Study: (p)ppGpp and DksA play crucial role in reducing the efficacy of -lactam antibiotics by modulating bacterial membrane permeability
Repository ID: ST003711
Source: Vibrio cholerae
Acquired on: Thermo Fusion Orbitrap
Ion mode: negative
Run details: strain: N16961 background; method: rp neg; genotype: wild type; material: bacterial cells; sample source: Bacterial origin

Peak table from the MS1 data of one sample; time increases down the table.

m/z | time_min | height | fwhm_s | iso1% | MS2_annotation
351.2906 | 10.36 | 3.8e4 | 11 | 18 |
424.2471 | 10.39 | 2.4e5 | 7 | - |
250.1450 | 10.39 | 2.2e5 | 5 | - |
382.1307 | 10.39 | 5.7e4 | 11 | 15 |
297.1532 | 10.42 | 1.4e7 | 11 | 17 | C16H25O3S-
365.1405 | 10.42 | 5.3e5 | 11 | 19 | C17H26NaO5S-
511.3042 | 10.42 | 1.6e5 | 11 | 25 | LPG 18:0, C24H49O9P [M-H]-
433.1279 | 10.42 | 1.4e5 | 11 | 20 |
355.1117 | 10.42 | 5.4e4 | 11 | - |
501.1155 | 10.42 | 4.8e4 | 11 | 23 |
276.1607 | 10.45 | 5.3e5 | 5 | - |
678.4718 | 10.48 | 8.9e4 | 16 | 47 | C35H69NO9P-
243.1967 | 10.48 | 7.2e4 | 5 | - |
647.5371 | 10.48 | 4.7e4 | 18 | 38 |
473.2828 | 10.51 | 1.4e5 | 14 | 31 |
659.4661 | 10.51 | 8.2e4 | 107 | 41 |
702.4720 | 10.51 | 7.1e4 | 12 | 47 |
687.4803 | 10.51 | 4.8e4 | 46 | - |
721.5031 | 10.51 | 4.1e4 | 46 | 48 |
455.2417 | 10.51 | 3.6e4 | 7 | - |
450.2629 | 10.54 | 3.3e6 | 7 | 23 |
518.2502 | 10.54 | 2.9e5 | 7 | - |
297.2437 | 10.54 | 7.7e4 | 7 | - |
82.9717 | 10.54 | 4.5e4 | 570 | - |
716.5237 | 10.57 | 7.9e5 | 41 | 42 | PE 34:1, C39H76NO8P [M-H]-
377.1617 | 10.57 | 1.1e5 | 9 | - |
784.5115 | 10.57 | 7.8e4 | 21 | 41 |
743.5430 | 10.57 | 5.2e4 | 59 | - |
309.1745 | 10.60 | 3.1e6 | 9 | 15 |
321.1741 | 10.63 | 8.0e4 | 9 | - | C15H29O5S-
279.1637 | 10.63 | 4.3e4 | 11 | - |
269.2124 | 10.66 | 8.2e5 | 5 | 17 |
323.1686 | 10.66 | 1.7e5 | 21 | 19 | C18H27O3S-
762.4389 | 10.66 | 6.3e4 | 7 | 45 |
481.2572 | 10.69 | 6.7e5 | 9 | 23 | LPG 16:1, C22H43O9P [M-H]-
447.1436 | 10.69 | 9.2e4 | 16 | 22 |
396.1463 | 10.69 | 4.3e4 | 16 | 22 |
369.1273 | 10.69 | 4.3e4 | 14 | 16 |
311.1688 | 10.72 | 2.7e7 | 12 | 19 | C17H27O3S-
275.1688 | 10.72 | 9.6e5 | 11 | 15 | C14H27O3S-
379.1561 | 10.72 | 5.5e5 | 14 | 18 | C18H28NaO5S-
353.2003 | 10.75 | 1.1e6 | 7 | 16 |
974.6534 | 10.78 | 8.3e4 | 12 | 66 |
397.2265 | 10.84 | 5.5e5 | 9 | 19 |
421.2267 | 10.84 | 1.9e5 | 9 | 23 | C20H37O7S-
662.4769 | 10.90 | 5.9e6 | 18 | 38 |
717.4714 | 10.90 | 5.1e5 | 59 | 41 | PG 32:2, C38H71O10P [M-H]-
730.4642 | 10.93 | 3.4e5 | 16 | 40 | C36H70NNaO10P-
441.2529 | 10.93 | 1.9e5 | 9 | 22 |
742.5397 | 10.93 | 1.2e5 | 59 | - |
798.4521 | 10.93 | 5.6e4 | 20 | 46 |
485.2791 | 10.95 | 8.7e4 | 7 | 25 |
293.1794 | 10.98 | 4.6e6 | 9 | 15 | C14H29O4S-
361.1669 | 10.98 | 5.1e4 | 9 | - | C15H30NaO6S-
988.6691 | 11.01 | 6.4e4 | 12 | 58 |
325.1844 | 11.07 | 2.5e7 | 16 | 21 | C18H29O3S-
452.2783 | 11.07 | 4.3e6 | 7 | 23 |
520.2656 | 11.07 | 2.1e5 | 7 | 22 |
778.4702 | 11.07 | 1.3e5 | 7 | - |
271.2280 | 11.07 | 1.2e5 | 7 | - | C16H31O3-
588.2533 | 11.07 | 3.8e4 | 7 | - |
337.1842 | 11.10 | 1.0e5 | 25 | - |
673.3581 | 11.10 | 3.6e4 | 12 | 41 |
393.1718 | 11.13 | 5.9e5 | 16 | 19 | C19H30NaO5S-
325.2558 | 11.13 | 4.7e4 | 11 | 19 |
461.1592 | 11.16 | 1.3e5 | 12 | 23 |
383.1429 | 11.16 | 4.8e4 | 12 | 20 |
410.1621 | 11.16 | 4.7e4 | 18 | 18 |
804.4859 | 11.19 | 7.5e4 | 7 | - |
678.4721 | 11.19 | 3.7e4 | 9 | 34 |
478.2940 | 11.22 | 3.4e6 | 7 | 25 |
546.2814 | 11.22 | 2.5e5 | 7 | 24 |
614.2690 | 11.22 | 5.9e4 | 7 | - |
728.5239 | 11.25 | 2.3e5 | 18 | 38 | PE 35:2, C40H76NO8P [M-H]-
297.2437 | 11.25 | 1.1e5 | 7 | - |
349.2417 | 11.25 | 4.7e4 | 12 | 19 |
634.4455 | 11.28 | 5.8e5 | 14 | 36 | PE 28:0, C33H66NO8P [M-H]-
658.4455 | 11.28 | 3.7e5 | 9 | 38 | PE 30:2, C35H66NO8P [M-H]-
271.2281 | 11.28 | 1.5e5 | 7 | - | C16H31O3-
676.4563 | 11.28 | 5.8e4 | 9 | 43 |
702.4331 | 11.28 | 4.9e4 | 12 | 47 |
643.4346 | 11.28 | 4.2e4 | 27 | 48 |
774.5378 | 11.28 | 3.8e4 | 46 | - |
671.4660 | 11.31 | 6.5e4 | 28 | 36 | PA 34:2, C37H69O8P [M-H]-
595.5058 | 11.31 | 5.9e4 | 11 | 32 |
691.5247 | 11.34 | 5.1e4 | 16 | 47 |
337.2059 | 11.37 | 4.5e5 | 9 | 16 |
623.5371 | 11.37 | 3.3e5 | 16 | 41 | C37H71N2O5-
409.2362 | 11.37 | 4.0e4 | 7 | - |
688.4928 | 11.37 | 3.8e4 | 23 | 46 |
704.4878 | 11.40 | 3.8e4 | 23 | 44 |
483.2731 | 11.43 | 2.0e6 | 9 | 24 | LPG 16:0, C22H45O9P [M-H]-
551.2606 | 11.43 | 9.2e4 | 9 | 22 |
339.2001 | 11.46 | 1.7e7 | 18 | 22 |
351.2905 | 11.46 | 3.0e5 | 7 | 24 | C22H39O3-
407.1875 | 11.49 | 5.0e5 | 18 | 21 |
492.3097 | 11.49 | 1.2e5 | 5 | 25 |
475.1750 | 11.52 | 1.1e5 | 20 | 23 |
424.1778 | 11.52 | 5.8e4 | 20 | 21 |
543.1626 | 11.52 | 3.9e4 | 20 | 26 |
